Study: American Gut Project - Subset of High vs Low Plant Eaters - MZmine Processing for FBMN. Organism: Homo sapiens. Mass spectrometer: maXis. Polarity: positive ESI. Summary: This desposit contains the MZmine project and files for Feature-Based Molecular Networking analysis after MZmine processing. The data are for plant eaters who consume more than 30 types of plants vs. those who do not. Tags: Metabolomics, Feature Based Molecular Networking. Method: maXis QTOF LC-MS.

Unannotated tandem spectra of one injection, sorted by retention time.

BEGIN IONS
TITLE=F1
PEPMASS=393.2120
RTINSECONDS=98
393.209 100
347.192 15
149.023 13
167.035 7
168.919 6
290.109 5
170.964 5
279.037 5
137.014 4
179.015 4
256.066 4
186.933 4
207.081 4
227.050 4
END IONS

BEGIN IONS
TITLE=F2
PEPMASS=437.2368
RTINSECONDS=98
437.234 100
370.199 7
339.209 6
321.923 5
356.199 5
323.070 5
141.952 4
124.968 4
135.973 4
365.201 4
97.099 4
301.041 4
393.280 4
173.998 4
END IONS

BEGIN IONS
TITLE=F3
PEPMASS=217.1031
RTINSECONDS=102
217.105 100
151.944 14
173.108 13
130.063 11
85.046 10
171.093 8
206.070 8
125.098 5
END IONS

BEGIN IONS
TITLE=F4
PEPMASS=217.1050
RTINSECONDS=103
217.103 100
97.106 11
141.055 10
192.993 10
143.072 10
136.952 10
144.080 9
183.161 8
78.996 7
133.933 7
172.129 7
116.069 7
151.941 7
156.932 7
END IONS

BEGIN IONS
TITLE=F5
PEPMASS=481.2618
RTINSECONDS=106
481.264 100
377.165 10
339.223 10
240.156 10
233.042 9
460.127 9
418.265 9
159.117 8
356.878 8
324.972 8
256.084 8
199.175 7
300.043 7
419.246 7
END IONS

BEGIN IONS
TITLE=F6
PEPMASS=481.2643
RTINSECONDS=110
481.258 100
137.974 12
169.001 11
440.145 9
133.086 8
427.842 8
267.039 7
270.010 7
412.896 7
345.203 7
326.825 6
306.864 6
339.206 6
107.018 6
END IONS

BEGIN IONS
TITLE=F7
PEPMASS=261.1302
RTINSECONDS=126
261.132 100
207.085 16
104.059 10
221.128 9
160.078 9
250.094 9
230.085 8
181.208 6
84.959 5
167.096 5
175.087 5
218.090 3
END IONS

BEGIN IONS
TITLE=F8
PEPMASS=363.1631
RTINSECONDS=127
363.160 100
337.207 21
303.152 12
207.110 10
339.232 8
183.039 8
182.082 7
233.056 7
305.158 7
115.070 7
157.017 7
341.081 7
267.069 6
361.200 6
END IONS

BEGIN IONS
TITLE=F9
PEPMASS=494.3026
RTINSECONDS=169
89.059 100
133.085 74
177.111 27
102.067 21
124.079 18
87.042 15
221.140 11
155.100 10
146.094 10
491.277 8
80.053 7
144.076 6
131.068 6
178.116 5
END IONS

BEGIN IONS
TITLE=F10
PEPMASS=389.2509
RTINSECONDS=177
389.252 100
387.236 24
133.081 4
147.117 3
387.147 3
89.057 2
257.081 2
93.066 2
81.067 2
371.231 2
97.065 2
159.100 1
149.097 1
143.062 1
END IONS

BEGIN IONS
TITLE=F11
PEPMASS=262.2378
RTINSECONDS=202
262.238 100
214.217 22
88.074 10
235.111 6
213.109 5
144.068 4
215.220 4
244.224 4
85.102 3
122.083 3
182.194 3
128.065 3
182.077 3
227.128 3
END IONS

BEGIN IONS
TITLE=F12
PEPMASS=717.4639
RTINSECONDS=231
171.138 100
172.141 14
133.085 10
89.058 8
177.111 6
303.218 3
131.070 2
413.270 2
409.153 2
717.469 2
715.404 2
414.276 2
87.042 2
215.165 1
END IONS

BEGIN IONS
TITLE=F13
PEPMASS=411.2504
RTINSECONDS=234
411.251 100
409.218 43
349.199 8
351.178 5
171.138 3
289.174 3
352.186 3
147.115 2
149.134 2
121.099 2
133.099 2
148.119 2
307.160 2
121.061 1
END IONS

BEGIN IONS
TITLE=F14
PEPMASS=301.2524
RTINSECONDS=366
95.048 100
81.033 62
301.254 53
95.086 26
107.049 22
81.068 21
93.069 18
205.158 16
109.102 13
121.101 13
133.098 13
219.209 12
283.244 12
165.126 11
END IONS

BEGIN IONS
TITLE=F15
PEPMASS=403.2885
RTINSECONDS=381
171.139 100
296.294 17
255.233 12
401.262 9
172.138 9
401.355 8
127.111 6
227.202 6
297.296 4
327.296 4
343.260 4
89.058 4
253.257 4
103.036 3
END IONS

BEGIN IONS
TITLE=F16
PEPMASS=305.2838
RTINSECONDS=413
305.285 100
81.033 93
81.069 25
287.271 24
119.086 20
133.100 20
137.095 17
93.070 15
97.101 14
109.099 14
95.084 13
91.053 13
107.086 13
79.053 11
END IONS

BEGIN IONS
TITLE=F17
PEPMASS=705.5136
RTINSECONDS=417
705.511 100
703.462 32
702.482 12
227.202 7
701.476 4
241.181 4
89.061 3
95.083 3
145.099 3
342.326 2
133.088 2
311.291 2
341.313 2
184.073 2
END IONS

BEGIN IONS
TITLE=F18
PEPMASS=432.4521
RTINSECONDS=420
414.437 100
151.106 59
415.443 29
150.100 14
191.148 11
283.325 11
152.114 10
432.449 5
122.097 5
135.110 5
177.130 4
416.454 4
99.004 3
189.132 3
END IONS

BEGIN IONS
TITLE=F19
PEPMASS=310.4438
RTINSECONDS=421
95.126 100
135.175 97
149.195 94
100.119 93
128.160 83
114.141 78
142.181 73
86.096 71
121.154 60
125.150 53
111.127 48
109.149 42
156.203 42
107.132 33
END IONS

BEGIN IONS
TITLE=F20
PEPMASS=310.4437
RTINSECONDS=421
83.120 100
95.126 78
100.117 59
128.163 54
114.140 54
142.184 47
156.204 47
149.195 46
121.152 45
135.175 45
81.104 41
109.148 38
107.131 36
97.106 33
END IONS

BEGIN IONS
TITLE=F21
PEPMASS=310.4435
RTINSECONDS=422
95.125 100
109.147 80
111.128 79
142.182 75
135.176 73
114.139 69
97.106 66
121.152 65
149.195 59
128.161 51
81.104 43
100.119 42
153.193 35
93.108 35
END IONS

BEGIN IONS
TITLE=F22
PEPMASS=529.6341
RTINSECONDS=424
529.635 100
107.131 2
377.372 2
109.147 1
95.123 1
89.096 1
121.154 1
81.106 1
177.189 1
124.134 1
526.619 1
133.145 1
149.196 1
79.086 1
END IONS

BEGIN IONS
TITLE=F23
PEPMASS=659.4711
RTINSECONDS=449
659.472 100
657.454 23
312.296 3
313.301 2
375.200 2
311.296 2
227.203 1
337.312 1
656.440 1
89.058 1
357.281 1
133.087 1
175.149 1
81.069 1
END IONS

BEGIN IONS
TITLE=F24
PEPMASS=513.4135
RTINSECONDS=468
513.412 100
511.362 21
142.025 1
470.431 1
311.296 1
225.163 1
END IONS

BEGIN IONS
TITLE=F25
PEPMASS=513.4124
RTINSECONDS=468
513.412 100
511.358 12
470.447 1
142.027 1
311.298 1
511.495 1
END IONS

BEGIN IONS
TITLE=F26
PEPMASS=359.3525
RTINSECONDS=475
107.069 100
89.059 94
85.099 29
357.320 19
99.114 8
357.291 7
83.084 6
86.101 4
139.146 4
271.162 3
113.122 3
128.154 3
95.085 3
108.056 3
END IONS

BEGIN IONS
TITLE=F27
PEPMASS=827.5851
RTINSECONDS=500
827.585 100
227.201 23
171.138 8
228.203 6
824.642 5
309.278 5
310.282 4
823.636 4
825.652 3
283.263 3
311.294 2
172.141 2
199.168 2
143.105 2
END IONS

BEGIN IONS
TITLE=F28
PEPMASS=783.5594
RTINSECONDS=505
783.559 100
227.200 20
171.138 8
780.617 6
228.204 5
309.278 4
310.283 4
283.262 3
781.618 3
172.142 2
779.610 2
117.089 2
311.291 2
175.132 2
END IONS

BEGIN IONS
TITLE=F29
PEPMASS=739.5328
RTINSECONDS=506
739.533 100
227.201 20
228.205 7
736.593 5
171.137 4
283.263 2
737.596 2
172.141 2
311.295 2
255.231 1
310.281 1
309.279 1
199.171 1
229.209 1
END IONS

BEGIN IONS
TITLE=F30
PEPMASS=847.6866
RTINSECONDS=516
283.263 100
284.267 18
255.231 14
227.200 8
311.294 7
843.581 3
844.587 3
845.594 2
312.298 2
256.235 2
285.270 2
END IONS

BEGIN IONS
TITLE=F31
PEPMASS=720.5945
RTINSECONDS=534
255.232 100
227.201 89
720.597 79
171.138 32
311.293 31
256.236 19
228.204 16
199.168 9
283.264 8
312.295 6
172.140 4
284.264 3
95.083 2
200.171 2
END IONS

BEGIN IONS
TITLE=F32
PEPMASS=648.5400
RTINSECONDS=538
227.200 100
255.232 90
648.539 17
256.235 14
283.263 12
199.169 12
228.204 11
284.267 2
229.206 2
200.171 2
95.084 1
271.228 1
632.530 1
257.239 1
END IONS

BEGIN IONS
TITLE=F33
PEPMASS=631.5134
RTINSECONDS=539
227.200 100
255.232 97
199.169 19
283.263 18
228.204 13
256.235 12
284.268 3
200.172 2
171.136 2
311.294 2
229.207 1
END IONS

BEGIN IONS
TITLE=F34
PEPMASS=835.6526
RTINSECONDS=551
227.201 100
283.264 86
255.232 36
284.266 18
228.205 13
199.170 12
311.296 10
256.234 5
833.647 5
312.300 2
200.174 2
285.269 1
271.221 1
133.088 1
END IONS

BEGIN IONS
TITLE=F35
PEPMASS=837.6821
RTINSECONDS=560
837.681 100
227.200 8
309.277 5
834.664 4
311.294 4
283.265 3
835.668 2
312.300 2
310.282 1
228.204 1
834.741 1
835.589 1
255.234 1
833.669 1
END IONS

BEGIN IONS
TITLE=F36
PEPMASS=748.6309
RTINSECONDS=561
748.629 100
227.200 39
283.264 31
255.232 26
228.203 7
256.240 5
284.266 4
311.291 3
339.323 2
309.282 2
746.623 1
746.656 1
199.168 1
745.534 1
END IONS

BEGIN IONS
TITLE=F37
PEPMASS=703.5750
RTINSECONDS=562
227.201 100
283.263 73
255.234 38
228.203 12
284.269 11
256.238 8
311.296 7
199.169 6
183.176 2
200.173 2
95.081 2
700.535 1
701.394 1
229.205 1
END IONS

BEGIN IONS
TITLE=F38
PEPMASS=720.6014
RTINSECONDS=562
283.264 100
227.201 81
255.230 56
720.604 47
199.169 17
284.267 15
228.201 11
469.314 9
117.091 8
311.291 7
137.130 7
369.707 7
717.558 7
629.518 6
END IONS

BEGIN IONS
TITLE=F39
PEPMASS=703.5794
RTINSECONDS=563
283.265 100
227.203 87
255.233 32
199.172 15
311.296 12
228.206 11
284.280 7
312.302 6
256.231 6
109.099 4
125.097 3
228.176 3
285.265 3
200.168 3
END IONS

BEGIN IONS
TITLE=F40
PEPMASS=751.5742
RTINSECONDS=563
751.577 100
748.634 10
749.638 9
227.200 8
255.230 6
283.262 4
309.286 3
551.395 3
256.230 3
199.168 2
256.250 2
311.294 2
361.330 2
693.707 2
END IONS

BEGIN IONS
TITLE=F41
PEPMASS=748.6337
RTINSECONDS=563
227.201 100
283.265 90
748.638 31
255.232 21
199.175 18
746.625 17
228.207 17
310.289 14
256.246 12
157.104 11
746.542 11
311.269 11
284.274 11
309.288 9
END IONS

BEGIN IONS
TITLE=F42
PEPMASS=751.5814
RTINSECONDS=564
751.577 100
227.201 9
283.278 7
228.209 5
149.133 4
284.273 3
749.643 3
311.290 3
581.770 3
748.678 3
145.111 3
310.282 3
355.841 3
163.153 3
END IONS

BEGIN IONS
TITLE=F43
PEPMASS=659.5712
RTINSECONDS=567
227.209 100
283.272 99
255.239 61
284.281 17
228.214 12
311.303 6
256.249 4
355.281 4
312.313 4
122.110 3
255.135 3
188.148 3
439.223 3
149.106 3
END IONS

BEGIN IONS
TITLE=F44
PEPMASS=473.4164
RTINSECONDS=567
207.109 100
165.100 34
97.107 19
208.116 14
149.098 11
111.121 10
137.101 9
119.093 9
473.414 7
133.104 7
125.136 7
209.116 6
83.087 6
153.095 6
END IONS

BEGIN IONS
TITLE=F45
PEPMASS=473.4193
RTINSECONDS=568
207.109 100
165.099 52
137.102 13
97.104 12
473.423 10
431.407 10
209.119 8
153.098 8
470.507 6
471.425 5
149.099 5
471.483 5
206.899 4
290.303 4
END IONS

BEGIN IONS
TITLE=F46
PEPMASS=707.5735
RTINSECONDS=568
707.573 100
704.635 5
283.273 3
705.659 2
705.625 2
227.204 2
199.184 2
705.550 2
284.290 1
508.389 1
704.540 1
107.074 1
379.362 1
663.290 1
END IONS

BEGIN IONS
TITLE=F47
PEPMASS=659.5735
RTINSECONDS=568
227.209 100
255.243 79
283.271 76
199.177 32
311.307 27
284.279 16
228.215 15
657.470 10
218.173 10
356.284 9
133.098 8
656.472 7
186.143 7
231.176 6
END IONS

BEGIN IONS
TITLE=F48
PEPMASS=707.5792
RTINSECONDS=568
707.577 100
704.625 4
227.212 2
705.664 2
284.280 1
255.241 1
704.553 1
563.534 1
133.090 1
598.760 1
277.278 1
425.301 1
81.074 1
200.183 1
END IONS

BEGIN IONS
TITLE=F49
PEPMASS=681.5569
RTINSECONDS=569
681.559 100
227.212 15
309.292 13
679.480 4
311.307 4
312.307 3
679.593 3
280.266 3
267.191 2
481.371 2
443.744 2
511.852 2
293.224 2
80.974 2
END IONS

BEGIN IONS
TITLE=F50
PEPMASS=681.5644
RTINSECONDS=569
681.561 100
311.309 12
679.470 5
679.582 5
309.299 5
678.453 4
129.058 3
109.105 3
562.975 3
115.081 3
133.097 3
217.203 2
149.143 2
679.384 2
END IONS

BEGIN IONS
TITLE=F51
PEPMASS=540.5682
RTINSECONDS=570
522.560 100
540.567 59
523.565 37
284.314 32
302.320 17
270.292 9
266.305 7
281.316 7
264.282 6
133.097 6
256.276 6
83.090 6
506.561 5
285.312 5
END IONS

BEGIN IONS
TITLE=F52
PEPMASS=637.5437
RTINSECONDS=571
637.545 100
227.218 2
311.311 2
283.272 1
309.308 1
635.450 1
284.268 1
632.028 1
183.186 1
540.921 1
437.361 1
579.575 1
175.099 1
255.245 1
END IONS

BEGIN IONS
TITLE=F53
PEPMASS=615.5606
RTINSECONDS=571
283.283 100
255.250 61
227.219 49
284.284 19
256.252 15
228.219 14
199.181 9
311.309 6
312.322 6
174.156 5
204.181 5
257.260 4
262.274 4
87.118 4
END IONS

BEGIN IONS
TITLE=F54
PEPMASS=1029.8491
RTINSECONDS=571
1029.851 100
311.313 11
312.319 7
284.284 6
746.573 4
1025.883 4
283.286 3
745.583 3
304.141 3
541.237 3
804.772 2
773.581 2
117.101 2
729.563 2
END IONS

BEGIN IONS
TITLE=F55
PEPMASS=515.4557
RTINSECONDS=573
143.028 100
161.036 21
115.030 19
89.011 13
329.237 12
144.032 12
121.109 4
89.036 4
145.021 4
347.252 4
246.123 3
513.432 3
163.035 3
177.178 3
END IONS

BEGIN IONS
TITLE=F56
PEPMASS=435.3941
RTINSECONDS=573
98.991 100
117.003 16
433.413 6
222.149 5
415.426 5
164.131 5
265.286 5
82.078 5
127.163 5
85.106 4
282.211 4
283.290 3
110.984 2
END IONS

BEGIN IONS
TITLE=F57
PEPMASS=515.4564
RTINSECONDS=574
143.028 100
161.040 17
89.014 17
329.241 9
144.033 8
145.026 6
115.029 4
90.015 4
105.002 4
162.038 3
156.119 3
179.102 2
301.223 2
179.052 2
END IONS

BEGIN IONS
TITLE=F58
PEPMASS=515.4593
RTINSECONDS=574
143.029 100
89.012 13
161.041 11
329.243 9
144.030 5
115.032 4
145.025 3
330.248 2
179.054 2
512.515 2
165.106 2
331.237 2
178.036 1
310.076 1
END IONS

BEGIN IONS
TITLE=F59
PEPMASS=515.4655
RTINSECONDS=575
143.029 100
329.245 16
89.013 13
115.031 12
161.042 10
145.026 8
144.034 6
330.254 3
512.563 2
105.009 2
128.125 2
119.027 1
273.222 1
91.007 1
END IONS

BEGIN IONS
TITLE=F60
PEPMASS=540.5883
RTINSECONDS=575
522.575 100
537.450 58
540.591 44
284.320 44
523.577 38
256.288 34
302.334 15
266.310 14
81.075 13
282.313 13
254.305 11
257.286 10
109.109 9
257.184 7
END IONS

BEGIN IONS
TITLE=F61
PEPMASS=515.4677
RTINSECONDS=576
143.030 100
329.251 15
115.035 10
145.031 8
116.035 8
89.014 6
144.032 6
179.063 5
503.350 4
301.260 3
330.252 3
99.121 3
258.290 3
328.935 3
END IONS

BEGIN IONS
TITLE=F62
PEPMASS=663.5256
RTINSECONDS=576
663.525 100
607.455 79
439.251 65
495.320 37
327.112 32
551.388 31
608.462 31
383.182 26
496.316 20
440.254 18
251.073 16
552.392 9
384.188 9
328.117 7
END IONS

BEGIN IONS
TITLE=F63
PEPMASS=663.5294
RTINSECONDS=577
663.529 100
607.460 83
495.322 49
439.253 43
608.465 31
551.391 28
327.114 24
383.184 23
496.328 19
251.077 12
440.257 11
552.397 9
609.476 6
328.118 6
END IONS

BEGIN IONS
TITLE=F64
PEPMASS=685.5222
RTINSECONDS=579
685.522 100
280.300 14
682.742 9
394.419 8
665.690 8
298.317 8
359.290 8
683.684 8
311.334 7
449.493 7
95.097 7
683.520 7
497.347 6
552.399 6
END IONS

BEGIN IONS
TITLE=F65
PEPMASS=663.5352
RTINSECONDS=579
663.535 100
495.325 80
439.257 73
607.466 71
383.186 48
327.118 46
551.397 28
608.470 23
496.326 16
440.263 12
328.125 11
384.193 8
552.401 8
131.100 6
END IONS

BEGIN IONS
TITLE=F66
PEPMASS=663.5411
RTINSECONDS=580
607.470 100
663.539 97
495.331 52
439.258 50
327.123 37
608.472 33
383.193 31
551.400 26
496.332 18
552.401 16
251.076 12
609.470 7
384.193 6
328.124 5
END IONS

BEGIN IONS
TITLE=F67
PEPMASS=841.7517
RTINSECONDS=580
841.752 100
837.794 3
256.270 2
283.305 2
255.266 1
838.802 1
284.309 1
257.266 1
312.345 1
END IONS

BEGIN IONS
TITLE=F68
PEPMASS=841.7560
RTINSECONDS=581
841.756 100
837.804 2
283.299 2
255.268 2
227.234 1
284.305 1
838.817 1
256.270 1
END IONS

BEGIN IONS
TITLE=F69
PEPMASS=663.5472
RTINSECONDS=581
439.262 100
663.549 95
607.476 81
495.334 80
383.192 42
327.125 39
608.481 32
551.417 23
384.196 22
552.418 17
440.276 15
233.069 12
147.137 11
251.079 11
END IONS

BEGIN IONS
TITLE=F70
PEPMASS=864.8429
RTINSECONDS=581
864.839 100
255.267 22
311.335 13
283.301 12
227.233 10
312.342 6
309.326 5
107.103 4
862.835 3
520.420 3
284.308 3
707.539 3
775.750 2
229.247 2
END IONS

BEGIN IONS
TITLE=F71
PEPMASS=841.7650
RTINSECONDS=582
841.765 100
837.815 2
311.343 2
227.237 1
255.273 1
838.806 1
283.308 1
284.311 1
312.345 1
256.277 1
END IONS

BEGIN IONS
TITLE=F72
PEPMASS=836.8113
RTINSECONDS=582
227.233 100
311.340 91
836.810 78
255.271 71
283.307 55
312.341 21
284.305 10
229.241 7
89.071 5
256.281 5
257.282 5
83.097 4
687.307 4
710.967 4
END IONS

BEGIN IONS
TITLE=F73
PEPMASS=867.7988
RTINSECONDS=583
867.793 100
865.866 13
864.851 13
283.308 7
255.276 6
310.335 5
863.578 5
284.309 3
756.788 3
188.008 3
88.938 3
311.343 2
399.414 2
228.242 2
END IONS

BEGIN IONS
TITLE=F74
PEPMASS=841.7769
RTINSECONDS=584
841.773 100
255.271 5
283.312 3
309.330 2
837.818 2
227.236 2
228.242 1
312.330 1
528.970 1
557.453 1
837.874 1
642.573 1
434.291 1
227.190 1
END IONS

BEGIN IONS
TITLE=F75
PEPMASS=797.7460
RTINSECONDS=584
797.742 100
794.797 6
793.790 3
255.272 2
795.784 1
101.103 1
795.427 1
441.406 1
789.602 1
381.974 1
726.732 1
284.320 1
287.191 1
685.569 1
END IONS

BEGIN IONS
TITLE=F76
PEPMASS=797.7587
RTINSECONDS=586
797.759 100
793.797 2
794.819 1
256.284 1
255.275 1
312.356 1
283.315 1
513.428 1
END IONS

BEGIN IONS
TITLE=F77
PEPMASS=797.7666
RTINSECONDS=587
797.768 100
793.809 2
255.286 1
227.247 1
283.321 1
794.815 1
312.360 1
311.354 1
569.513 1
793.670 1
591.328 1
795.818 1
664.161 1
237.768 1
END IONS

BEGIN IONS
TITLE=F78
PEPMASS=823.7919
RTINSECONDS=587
823.792 100
820.852 26
821.854 26
255.284 4
309.335 3
256.286 3
311.355 3
312.361 3
283.319 2
819.947 1
821.717 1
820.760 1
543.456 1
661.216 1
END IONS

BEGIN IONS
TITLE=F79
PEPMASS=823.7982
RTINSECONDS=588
823.794 100
820.859 20
821.861 13
311.362 5
255.284 3
310.351 2
817.248 2
78.063 2
95.103 2
227.247 2
820.777 2
545.968 2
157.157 1
819.824 1
END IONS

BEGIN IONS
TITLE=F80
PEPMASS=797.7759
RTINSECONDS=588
797.778 100
793.821 3
794.828 3
284.328 2
309.342 2
795.830 2
311.364 1
682.181 1
312.355 1
281.327 1
315.206 1
228.247 1
255.286 1
699.470 1
END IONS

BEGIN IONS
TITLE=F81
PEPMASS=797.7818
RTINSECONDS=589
797.783 100
794.819 8
793.822 5
794.669 3
597.547 2
312.360 2
795.836 2
227.247 2
795.788 2
255.280 1
651.675 1
772.480 1
197.125 1
144.095 1
END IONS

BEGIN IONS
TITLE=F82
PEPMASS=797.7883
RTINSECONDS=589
797.786 100
793.837 9
794.823 3
794.660 3
794.710 2
793.660 2
795.765 2
792.698 2
255.277 2
588.914 2
757.698 2
795.704 2
331.280 2
228.259 2
END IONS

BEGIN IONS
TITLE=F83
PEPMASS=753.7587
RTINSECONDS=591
753.758 100
283.329 1
751.655 1
END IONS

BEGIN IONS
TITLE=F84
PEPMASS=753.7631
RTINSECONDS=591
753.763 100
312.373 1
750.268 1
375.338 1
751.660 1
287.177 1
706.815 1
311.371 1
283.328 1
554.536 1
709.543 1
734.872 1
696.227 1
751.801 1
END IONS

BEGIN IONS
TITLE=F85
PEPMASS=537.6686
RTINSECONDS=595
282.349 100
537.666 64
283.355 13
445.518 4
534.632 3
535.667 3
253.319 3
106.111 3
284.326 3
189.211 3
221.197 3
243.175 3
307.226 3
195.165 2
END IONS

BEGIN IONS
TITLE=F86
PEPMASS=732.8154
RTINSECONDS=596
732.821 100
255.296 27
311.375 20
283.332 12
227.256 10
730.818 10
312.371 10
309.360 9
729.679 8
284.335 8
203.178 6
453.415 6
283.308 6
285.301 5
END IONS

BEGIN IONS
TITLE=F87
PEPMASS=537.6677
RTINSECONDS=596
282.352 100
537.668 38
283.352 25
145.136 6
106.114 5
519.652 3
87.064 2
264.235 2
131.112 2
104.078 2
191.130 2
489.940 2
139.184 2
375.258 2
END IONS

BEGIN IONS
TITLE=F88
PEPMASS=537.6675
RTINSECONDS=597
282.350 100
537.668 40
283.350 16
147.150 3
310.387 3
199.190 3
128.095 2
290.272 2
254.310 2
534.612 2
197.180 2
81.091 2
115.082 2
357.433 2
END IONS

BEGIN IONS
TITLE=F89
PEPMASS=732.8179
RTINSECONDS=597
732.819 100
255.297 30
309.360 19
227.256 11
311.373 10
730.804 8
730.703 6
256.302 6
283.338 5
312.374 4
730.882 4
223.273 4
445.374 3
712.771 3
END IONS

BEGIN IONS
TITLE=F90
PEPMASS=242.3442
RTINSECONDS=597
242.344 100
85.121 11
END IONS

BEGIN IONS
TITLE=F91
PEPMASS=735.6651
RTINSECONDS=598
735.666 100
732.723 12
733.722 3
311.330 2
283.300 2
255.263 2
228.233 1
117.103 1
131.124 1
309.317 1
284.308 1
256.268 1
453.365 1
689.514 1
END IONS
